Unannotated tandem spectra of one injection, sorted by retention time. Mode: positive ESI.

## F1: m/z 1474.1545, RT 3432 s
579.9733 [25%]
581.6588 [17%]
605.0760 [20%]
605.7389 [37%]
630.3044 [49%]
728.8092 [17%]
746.7260 [100%]
752.7249 [26%]
771.6235 [52%]
772.5522 [21%]

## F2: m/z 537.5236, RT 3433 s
113.1044 [11%]
141.1456 [14%]
155.0582 [46%]
169.1749 [27%]
183.1788 [9%]
225.2726 [72%]
263.2939 [31%]
281.2501 [100%]
297.3350 [24%]
537.5247 [83%]

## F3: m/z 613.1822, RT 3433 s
149.0448 [25%]
221.0843 [31%]
222.0845 [24%]
285.0092 [21%]
286.0098 [22%]
287.0068 [21%]
355.0697 [37%]
356.0705 [78%]
357.0677 [86%]
358.0676 [100%]

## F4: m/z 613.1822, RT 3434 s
283.1588 [8%]
355.0570 [32%]
356.1415 [57%]
357.1268 [91%]
358.0812 [100%]
373.1643 [8%]
374.1964 [7%]
580.3023 [18%]
596.2172 [11%]

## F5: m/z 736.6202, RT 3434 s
184.0730 [100%]
185.0766 [26%]
186.0774 [11%]

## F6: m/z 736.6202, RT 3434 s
183.9755 [11%]
184.9757 [7%]
294.3284 [50%]
590.5614 [53%]
591.8539 [21%]
611.5000 [32%]
612.5953 [100%]
613.7769 [9%]
639.8044 [4%]
692.5848 [6%]

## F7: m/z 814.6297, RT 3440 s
184.0214 [100%]
491.3457 [6%]
504.5101 [16%]
632.0687 [6%]
756.8137 [4%]
765.0864 [16%]
796.8157 [19%]
804.0370 [5%]

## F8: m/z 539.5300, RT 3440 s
127.0682 [19%]
155.1153 [14%]
156.1647 [18%]
226.2446 [11%]
240.2131 [10%]
258.2738 [12%]
282.1344 [100%]
283.2972 [39%]
297.3450 [23%]
298.3246 [21%]

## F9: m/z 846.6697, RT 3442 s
183.9597 [56%]
463.3569 [6%]
464.4384 [8%]
537.4425 [9%]
660.7170 [9%]
661.7408 [34%]
705.7020 [29%]
786.5677 [24%]
787.6158 [100%]
846.6587 [36%]

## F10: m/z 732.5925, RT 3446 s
184.0859 [61%]
464.4852 [27%]
492.4859 [25%]
563.5115 [6%]
609.5790 [100%]
633.6340 [15%]
634.6208 [35%]
676.2164 [11%]

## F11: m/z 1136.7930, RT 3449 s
498.5429 [15%]
550.4366 [23%]
632.9719 [34%]
784.0892 [34%]
791.7269 [18%]
845.6648 [33%]
869.5414 [28%]
994.2200 [16%]
1077.0367 [17%]
1118.9977 [100%]

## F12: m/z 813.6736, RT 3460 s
184.0511 [100%]
185.0625 [4%]
633.8375 [7%]
753.5538 [16%]
754.7623 [27%]
770.7692 [10%]

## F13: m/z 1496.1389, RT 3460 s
184.0730 [100%]
185.0769 [17%]
606.5496 [7%]
608.5624 [6%]
762.6133 [7%]
865.1207 [6%]
1185.5754 [6%]
1263.0308 [9%]
1298.5217 [15%]
1304.3400 [6%]

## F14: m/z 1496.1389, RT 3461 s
605.5850 [36%]
606.5634 [100%]
607.6675 [97%]
608.6234 [55%]
746.5583 [31%]
747.7036 [91%]
748.6809 [91%]
749.6135 [64%]
750.6472 [31%]
774.6644 [21%]

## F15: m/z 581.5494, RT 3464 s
313.2038 [7%]
339.2697 [33%]
341.3595 [8%]
420.4699 [19%]
479.2898 [10%]
525.2242 [18%]
563.7089 [100%]

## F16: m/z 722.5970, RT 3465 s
184.0731 [100%]
185.0767 [25%]
186.0775 [11%]

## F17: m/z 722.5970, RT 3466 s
184.0256 [15%]
369.2011 [30%]
401.4275 [12%]
402.3301 [8%]
403.3145 [100%]
558.5866 [16%]
577.5325 [44%]
598.6536 [72%]
599.5333 [45%]
678.6288 [20%]

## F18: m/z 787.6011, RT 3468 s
184.0505 [100%]
185.0424 [21%]
293.3291 [6%]
463.4545 [4%]
503.5546 [10%]
505.1997 [7%]
645.1332 [6%]

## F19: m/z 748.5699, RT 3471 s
184.0235 [56%]
185.0065 [13%]
186.0229 [5%]
605.6787 [10%]
606.6555 [15%]
607.6108 [100%]

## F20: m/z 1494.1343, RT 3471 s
605.6270 [49%]
606.6074 [81%]
607.5824 [31%]
720.7759 [16%]
721.6947 [16%]
746.6467 [66%]
747.6317 [100%]
748.6414 [37%]
772.6615 [17%]
773.6715 [16%]

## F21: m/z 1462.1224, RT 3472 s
575.6703 [7%]
605.6383 [100%]
716.6940 [39%]
718.6288 [6%]
744.7173 [7%]
745.4648 [6%]
746.6228 [72%]
772.8037 [6%]
983.0217 [11%]

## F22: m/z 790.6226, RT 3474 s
183.9967 [100%]
184.9947 [27%]
186.0295 [11%]

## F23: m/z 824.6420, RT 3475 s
184.0287 [100%]
185.0855 [32%]
186.0277 [4%]
513.1465 [12%]
618.7316 [5%]
641.7439 [7%]
765.5125 [13%]

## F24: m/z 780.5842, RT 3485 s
264.2371 [6%]
482.4131 [8%]
575.7609 [17%]
600.6136 [11%]
701.4828 [8%]
721.6675 [100%]
762.2195 [5%]

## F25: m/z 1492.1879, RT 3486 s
720.6481 [34%]
734.6516 [8%]
745.7347 [7%]
746.6530 [100%]
747.6420 [12%]
760.6946 [15%]
772.6304 [44%]
773.6552 [9%]
786.7406 [7%]
929.7184 [6%]

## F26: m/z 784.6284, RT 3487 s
184.1010 [38%]
474.4662 [7%]
505.5607 [5%]
601.6804 [7%]
661.7520 [7%]
725.6985 [100%]
741.5560 [14%]

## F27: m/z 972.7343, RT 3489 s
184.0728 [36%]
250.2526 [21%]
251.2587 [12%]
262.2528 [100%]
263.2562 [72%]
264.2706 [30%]
265.2711 [8%]
283.0183 [10%]
629.5981 [9%]
630.6110 [25%]

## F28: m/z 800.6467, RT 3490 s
184.0038 [100%]
185.1413 [9%]
185.9193 [5%]
488.2648 [6%]
504.2581 [6%]
645.7054 [13%]
659.9135 [6%]
741.8208 [6%]
757.6606 [18%]
758.6553 [7%]

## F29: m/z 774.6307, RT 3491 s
184.0079 [100%]
185.0012 [25%]
186.0083 [11%]
633.7464 [9%]

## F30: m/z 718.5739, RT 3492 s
183.9978 [100%]
378.2473 [8%]
379.3322 [12%]
380.3511 [6%]
478.4348 [4%]
577.6818 [24%]
700.7271 [5%]

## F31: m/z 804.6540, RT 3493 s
184.0134 [28%]
387.3494 [31%]
392.3224 [47%]
413.4657 [37%]
418.3928 [100%]
446.3315 [55%]
619.5206 [21%]
663.7322 [12%]
761.6863 [19%]
786.6128 [36%]

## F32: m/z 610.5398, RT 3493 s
149.0448 [9%]
221.0839 [20%]
239.0945 [8%]
281.0506 [11%]
283.2631 [7%]
285.0092 [11%]
299.0613 [12%]
355.0698 [100%]
356.0696 [7%]
415.0367 [8%]

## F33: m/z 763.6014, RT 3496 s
184.0752 [100%]
185.0035 [25%]
267.1975 [17%]
383.0389 [8%]
524.4692 [9%]
665.4015 [8%]
747.5363 [11%]

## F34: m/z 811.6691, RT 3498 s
183.9498 [83%]
185.0414 [37%]
530.3451 [9%]
629.5643 [17%]
632.4694 [23%]
666.9298 [7%]
680.4845 [15%]
688.7266 [18%]
752.4902 [17%]
753.6584 [100%]

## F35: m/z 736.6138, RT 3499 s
124.9998 [5%]
184.0731 [100%]
185.0768 [22%]
186.0775 [8%]
266.2841 [8%]
294.3156 [29%]

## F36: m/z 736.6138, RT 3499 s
184.0482 [18%]
266.3018 [23%]
294.3679 [100%]
295.3470 [10%]
430.4401 [7%]
590.6024 [58%]
591.7513 [6%]
611.7750 [19%]
612.6860 [76%]
693.6219 [6%]

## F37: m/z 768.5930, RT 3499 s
184.1081 [9%]
416.2743 [10%]
482.1069 [4%]
486.3362 [4%]
562.4727 [7%]
606.4426 [8%]
627.6138 [6%]
670.6125 [5%]
709.6088 [100%]
751.8633 [5%]

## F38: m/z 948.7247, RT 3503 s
605.6685 [17%]
606.7330 [11%]
825.7654 [5%]
867.3312 [6%]
930.7736 [100%]
931.7966 [4%]

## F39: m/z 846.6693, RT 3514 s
184.0287 [16%]
464.3914 [8%]
510.3615 [5%]
663.6689 [5%]
705.5074 [9%]
723.5688 [8%]
786.9717 [15%]
787.6183 [100%]
803.5122 [6%]

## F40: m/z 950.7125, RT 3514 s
492.1897 [29%]
737.7942 [27%]
811.1172 [22%]
888.7572 [45%]
890.6509 [34%]
892.6650 [51%]
914.0975 [36%]
915.4382 [48%]
931.6521 [27%]
932.5546 [100%]

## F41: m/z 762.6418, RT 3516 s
184.0829 [100%]
185.0805 [12%]
294.2924 [12%]
504.3253 [4%]
505.4326 [4%]

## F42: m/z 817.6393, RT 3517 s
184.0730 [100%]
185.0767 [30%]
186.0774 [21%]

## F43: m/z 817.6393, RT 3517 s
183.9611 [100%]
184.9956 [30%]
186.0827 [23%]
632.6322 [9%]
719.6334 [8%]
758.6602 [10%]

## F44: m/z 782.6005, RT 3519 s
590.7550 [4%]
602.6223 [100%]
604.7249 [11%]
620.6732 [46%]
723.5352 [52%]

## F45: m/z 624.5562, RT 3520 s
269.1905 [16%]
297.3323 [29%]
311.2532 [12%]
325.2951 [20%]
339.3002 [10%]
369.0748 [11%]
588.7150 [34%]
589.7073 [25%]
606.5844 [100%]
607.5765 [18%]

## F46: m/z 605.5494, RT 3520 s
247.1794 [17%]
249.2740 [6%]
265.1716 [100%]
266.2924 [21%]
267.2582 [40%]
321.2191 [15%]
341.3798 [16%]
531.5513 [19%]
532.6196 [6%]
587.6667 [7%]

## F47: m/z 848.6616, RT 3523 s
124.9997 [5%]
184.0730 [100%]
848.6573 [26%]

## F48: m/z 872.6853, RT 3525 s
184.0567 [18%]
464.4485 [7%]
490.5462 [7%]
492.5826 [5%]
687.5945 [100%]
688.3142 [6%]
731.6566 [6%]
812.7560 [5%]
813.6785 [39%]
854.6298 [9%]

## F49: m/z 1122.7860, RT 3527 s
390.1016 [31%]
547.1537 [32%]
634.7201 [47%]
946.7354 [33%]
1019.5911 [29%]
1061.9661 [41%]
1063.9066 [32%]
1104.9785 [100%]
1105.7393 [28%]
1114.4905 [36%]

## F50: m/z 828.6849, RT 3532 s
184.0233 [89%]
464.4742 [25%]
491.1318 [22%]
495.5089 [14%]
643.6846 [64%]
687.6512 [32%]
705.7823 [25%]
769.5018 [100%]
785.6381 [84%]
810.6367 [36%]

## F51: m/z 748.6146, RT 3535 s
184.0529 [100%]
185.0200 [24%]
186.0404 [7%]
563.6207 [5%]
607.6416 [24%]

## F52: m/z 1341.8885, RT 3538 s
439.3729 [12%]
770.5916 [9%]
795.8035 [10%]
814.8057 [9%]
956.6494 [9%]
976.0762 [11%]
1137.8239 [7%]
1235.8606 [10%]
1324.0266 [100%]
1325.4835 [21%]

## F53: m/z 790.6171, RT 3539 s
184.0730 [100%]
185.0767 [30%]
186.0775 [24%]

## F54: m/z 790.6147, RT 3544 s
183.9741 [100%]
185.0746 [29%]
186.0354 [7%]
605.6609 [23%]
731.6294 [7%]
747.7253 [7%]

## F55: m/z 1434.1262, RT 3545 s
364.2904 [25%]
392.1556 [34%]
436.4344 [5%]
563.6001 [7%]
589.5989 [13%]
704.6500 [32%]
730.4757 [100%]
926.8342 [7%]
955.0068 [9%]
980.8821 [21%]

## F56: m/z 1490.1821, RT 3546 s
619.6926 [27%]
718.6801 [47%]
720.7166 [21%]
744.7169 [53%]
746.6853 [100%]
758.7672 [20%]
760.6870 [34%]
770.6987 [18%]
772.6501 [74%]
786.7026 [17%]

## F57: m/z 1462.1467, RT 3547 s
364.2520 [23%]
365.3307 [14%]
392.3322 [15%]
393.2733 [12%]
589.5923 [14%]
730.6498 [69%]
731.6222 [100%]
732.6483 [43%]
953.8970 [17%]
954.8839 [12%]

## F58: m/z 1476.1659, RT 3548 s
605.5219 [100%]
631.6996 [5%]
718.5589 [8%]
730.6539 [30%]
731.7111 [7%]
746.6792 [65%]
772.6969 [16%]
773.7166 [5%]
968.9794 [10%]
996.8676 [13%]

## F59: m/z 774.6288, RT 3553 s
184.0461 [100%]
185.0628 [24%]
186.1062 [9%]

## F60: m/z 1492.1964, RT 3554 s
718.6663 [7%]
720.6173 [62%]
734.7625 [9%]
745.9802 [10%]
746.6595 [100%]
760.6125 [18%]
772.6790 [45%]
773.6829 [10%]
786.6696 [10%]
929.6906 [9%]

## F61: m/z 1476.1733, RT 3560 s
605.5918 [51%]
706.6813 [68%]
718.6793 [46%]
731.5370 [37%]
732.7074 [41%]
746.6691 [70%]
760.2313 [30%]
760.8545 [74%]
772.6875 [100%]
773.7219 [22%]

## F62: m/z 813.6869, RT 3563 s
183.9573 [100%]
185.0285 [7%]
489.2973 [5%]
754.5402 [14%]
795.7617 [12%]

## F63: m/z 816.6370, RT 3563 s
183.9929 [100%]
185.0571 [35%]
386.3004 [8%]
589.5171 [5%]
631.6140 [6%]
684.0806 [6%]
757.7037 [5%]
798.6572 [8%]
805.0604 [7%]

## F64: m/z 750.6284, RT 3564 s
184.0155 [100%]
185.0700 [23%]
186.1807 [6%]
626.6632 [5%]
750.6232 [10%]

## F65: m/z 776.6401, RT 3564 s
184.0730 [100%]
185.0767 [24%]
186.0773 [14%]

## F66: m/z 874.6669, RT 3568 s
184.0522 [100%]
491.6581 [12%]
492.7139 [13%]
505.5235 [13%]
564.5870 [12%]
767.6381 [14%]
773.8019 [26%]
814.5653 [17%]
815.7290 [26%]
816.4222 [15%]

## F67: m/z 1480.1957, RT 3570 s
706.6782 [19%]
719.5269 [20%]
720.6392 [66%]
732.5603 [64%]
734.6765 [92%]
746.6552 [87%]
748.7026 [46%]
760.7307 [100%]
762.6117 [26%]
774.7391 [34%]

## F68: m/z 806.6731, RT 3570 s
186.1156 [26%]
418.2816 [25%]
458.0039 [29%]
492.5101 [29%]
626.7020 [54%]
628.7684 [28%]
665.6428 [68%]
747.6809 [100%]
763.9366 [72%]
788.8259 [40%]

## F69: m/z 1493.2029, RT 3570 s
720.6975 [22%]
721.6215 [13%]
746.6539 [88%]
747.6483 [21%]
748.6589 [100%]
760.6288 [19%]
762.7615 [14%]
773.6965 [11%]
774.6670 [13%]
929.5845 [10%]

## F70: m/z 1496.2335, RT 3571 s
746.6353 [18%]
747.6752 [17%]
748.6375 [100%]
749.6619 [28%]
760.9156 [4%]
762.7054 [14%]
763.7616 [5%]
931.7878 [7%]

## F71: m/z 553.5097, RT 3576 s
239.1454 [9%]
313.8863 [11%]
333.7240 [5%]
430.3160 [6%]
495.3860 [6%]
497.2218 [100%]

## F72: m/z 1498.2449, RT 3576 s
748.6387 [89%]
749.6368 [100%]
750.6384 [20%]
762.6864 [15%]
763.6893 [16%]
931.7560 [7%]
932.7307 [10%]
1438.3475 [6%]

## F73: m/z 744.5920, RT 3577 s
184.0576 [100%]
356.9924 [4%]
487.5912 [13%]
490.4911 [13%]
576.0513 [12%]
725.7715 [7%]

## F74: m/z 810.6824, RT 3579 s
146.9818 [8%]
184.0731 [100%]
262.2528 [10%]
263.2563 [11%]

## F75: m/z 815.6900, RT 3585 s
184.0357 [100%]
185.0046 [29%]
186.0476 [8%]
797.7482 [32%]

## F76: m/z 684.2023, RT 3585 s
149.0448 [38%]
221.0842 [40%]
225.0426 [32%]
239.0948 [18%]
285.0095 [27%]
299.0614 [17%]
341.0177 [67%]
355.0699 [52%]
359.0282 [100%]
429.0883 [21%]

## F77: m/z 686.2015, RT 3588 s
149.0447 [65%]
221.0842 [64%]
225.0427 [50%]
341.0174 [65%]
343.0155 [70%]
355.0697 [53%]
357.0677 [59%]
359.0281 [97%]
360.0282 [52%]
361.0259 [100%]

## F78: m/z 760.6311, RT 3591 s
184.1403 [100%]
592.4830 [8%]
619.6205 [8%]
636.7880 [12%]
662.6161 [23%]
743.1495 [4%]

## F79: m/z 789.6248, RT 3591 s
184.0923 [100%]
439.2976 [6%]
730.5732 [17%]

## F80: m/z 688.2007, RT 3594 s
149.0449 [39%]
221.0845 [40%]
343.0150 [69%]
357.0678 [54%]
360.0286 [36%]
361.0263 [100%]
362.0261 [44%]
363.0242 [45%]
431.0860 [33%]
433.0839 [34%]

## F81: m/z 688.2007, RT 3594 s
343.0749 [18%]
356.1374 [10%]
357.1821 [22%]
358.2275 [9%]
359.1035 [11%]
429.1245 [17%]
430.1199 [29%]
431.1111 [100%]
432.1219 [67%]
433.1228 [94%]

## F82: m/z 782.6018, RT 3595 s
390.0789 [4%]
599.4477 [9%]
602.8045 [13%]
620.5682 [11%]
723.5818 [100%]
724.7374 [6%]
752.6608 [10%]
764.8142 [13%]

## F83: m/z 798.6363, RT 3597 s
184.0629 [100%]
738.6371 [16%]
739.6437 [85%]
740.5226 [6%]

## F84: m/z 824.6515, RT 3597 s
184.0148 [100%]
510.5134 [6%]
641.8120 [5%]
644.8065 [5%]
764.7040 [6%]
765.7858 [22%]
815.2361 [7%]

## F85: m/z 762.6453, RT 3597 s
184.0583 [6%]
294.3328 [9%]
322.3421 [100%]
323.3315 [16%]
324.4004 [5%]
476.4116 [5%]
720.7067 [4%]

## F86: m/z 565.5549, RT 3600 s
151.1334 [18%]
155.0788 [44%]
179.1281 [16%]
197.2378 [27%]
253.2419 [38%]
281.2709 [17%]
291.2630 [83%]
297.3056 [23%]
309.2725 [100%]
565.5605 [57%]

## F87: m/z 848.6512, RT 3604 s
184.0841 [100%]
348.2594 [21%]
431.2334 [16%]
580.4315 [14%]
663.7647 [14%]
665.5311 [19%]
666.9375 [27%]
750.5721 [63%]
789.8466 [89%]
793.6285 [33%]

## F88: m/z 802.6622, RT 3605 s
184.0252 [100%]
184.9471 [5%]
201.1016 [5%]
490.2139 [6%]
546.7465 [12%]
759.5210 [14%]

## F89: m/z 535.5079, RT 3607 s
123.1325 [16%]
163.1358 [29%]
177.1619 [17%]
191.2249 [59%]
197.2011 [14%]
219.2378 [9%]
232.8235 [6%]
289.1887 [19%]
307.3097 [100%]
529.1935 [7%]

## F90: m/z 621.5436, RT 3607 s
265.1861 [8%]
283.2763 [7%]
339.3040 [35%]
529.5347 [42%]
547.5725 [22%]
603.5709 [100%]

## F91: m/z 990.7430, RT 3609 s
456.3173 [6%]
630.8336 [11%]
781.2322 [6%]
828.7834 [12%]
830.7114 [6%]
909.9172 [7%]
932.6571 [14%]
934.7823 [25%]
946.9242 [8%]
972.7833 [100%]

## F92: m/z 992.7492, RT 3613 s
299.2806 [8%]
389.1718 [30%]
390.1308 [9%]
649.7707 [14%]
774.6005 [17%]
904.3134 [8%]
933.5221 [76%]
934.5565 [20%]
974.7158 [100%]
992.7485 [16%]

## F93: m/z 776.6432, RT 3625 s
184.0334 [100%]
185.0375 [26%]
186.1232 [10%]

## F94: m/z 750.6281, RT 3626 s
184.0154 [100%]
185.0878 [32%]
186.0820 [11%]
511.1852 [5%]
626.7198 [10%]
627.7299 [10%]
653.4980 [23%]

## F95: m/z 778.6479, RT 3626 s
120.9662 [31%]
164.0083 [43%]
184.0730 [100%]
185.0768 [42%]
186.0773 [41%]
187.0814 [8%]
615.5693 [8%]
637.5527 [19%]
654.6077 [13%]
735.5280 [37%]

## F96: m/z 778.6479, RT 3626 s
184.0305 [15%]
185.1514 [6%]
186.0947 [12%]
187.0743 [4%]
414.2721 [9%]
442.4044 [4%]
637.6829 [9%]
654.6434 [6%]
735.5520 [100%]
760.6061 [6%]

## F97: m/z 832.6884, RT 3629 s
184.0729 [100%]
185.0766 [6%]
387.2886 [11%]

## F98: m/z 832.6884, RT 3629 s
184.0477 [31%]
361.3453 [13%]
387.3206 [24%]
446.4108 [61%]
472.4641 [100%]
493.7823 [7%]
773.6736 [30%]
774.6107 [7%]
803.4991 [6%]
814.6909 [34%]

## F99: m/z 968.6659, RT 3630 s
366.1092 [16%]
626.6924 [56%]
630.8007 [27%]
644.7190 [100%]
726.1321 [30%]
731.6989 [22%]
806.7653 [26%]
950.0428 [54%]
952.1637 [25%]
962.7213 [26%]

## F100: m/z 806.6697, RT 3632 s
387.3419 [32%]
392.2766 [16%]
420.2720 [73%]
446.3145 [100%]
492.4495 [21%]
626.6675 [26%]
644.6469 [13%]
747.6069 [18%]
763.6372 [25%]
788.6287 [25%]

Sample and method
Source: Homo sapiens
MS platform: LTQ Orbitrap Velos
Sample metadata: strain: Calu-3; time: 36 h; treatment: mock infection; material: cultured lung cells, lipid extract; method: lipidomics LC-MS/MS, positive mode, C18 column, LTQ Orbitrap Velos; extract: MPLEx chloroform/methanol, organic phase (lipids)
Project: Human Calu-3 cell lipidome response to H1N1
